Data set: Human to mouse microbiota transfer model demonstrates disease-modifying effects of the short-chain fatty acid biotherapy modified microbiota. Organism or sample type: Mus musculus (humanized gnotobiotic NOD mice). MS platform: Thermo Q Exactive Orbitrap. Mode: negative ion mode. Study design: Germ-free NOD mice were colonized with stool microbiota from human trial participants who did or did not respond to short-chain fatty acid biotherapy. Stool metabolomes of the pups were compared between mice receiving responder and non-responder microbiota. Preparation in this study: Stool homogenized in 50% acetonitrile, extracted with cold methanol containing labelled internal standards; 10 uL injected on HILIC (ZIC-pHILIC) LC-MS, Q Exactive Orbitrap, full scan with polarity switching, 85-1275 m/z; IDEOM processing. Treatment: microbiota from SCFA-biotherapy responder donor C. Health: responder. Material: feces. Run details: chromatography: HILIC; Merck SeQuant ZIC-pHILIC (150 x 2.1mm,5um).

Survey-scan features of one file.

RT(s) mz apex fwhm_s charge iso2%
21 106.0409 8.0e5 7 - -
64 106.0409 9.6e5 13 - -
88 106.0408 1.4e6 4 1 -
88 107.0361 2.8e5 4 - -
127 106.0409 1.8e6 5 - -
127 107.0361 3.6e5 5 - -
127 109.0405 3.1e5 6 - -
143 106.0409 9.9e5 4 - -
176 487.3050 9.4e5 11 1 33
183 923.5043 9.1e5 13 - -
183 714.5062 9.0e5 12 - -
183 510.7570 2.4e5 6 - -
184 495.3488 2.3e6 16 - -
184 738.5079 1.7e6 16 - -
184 486.2566 5.8e5 7 - -
184 589.4711 3.7e5 6 - -
185 566.4781 1.2e6 12 - -
185 468.3236 9.0e5 11 - -
185 740.5162 7.5e5 9 - -
185 449.2471 6.7e5 12 - -
185 326.7262 4.5e5 8 - -
185 550.3215 3.7e5 6 - -
185 473.2795 2.5e5 6 - -
186 464.2921 6.8e5 7 - -
186 630.4767 6.2e5 8 - -
186 509.7499 6.0e5 11 - -
186 506.3023 3.8e5 5 - -
186 449.3634 3.4e5 6 - -
187 453.3940 2.7e6 14 1 -
187 527.3039 2.3e6 14 - -
187 649.1240 1.3e6 11 1 -
187 631.4923 8.3e5 10 - -
187 579.3288 5.3e5 5 - -
187 824.5118 4.1e5 8 - -
187 89.0207 4.0e5 4 - -
187 555.3346 3.4e5 8 - -
187 89.0232 3.0e5 4 - -
188 480.3225 2.2e6 13 - -
188 481.3323 2.1e6 14 1 -
188 588.4676 1.5e6 16 - -
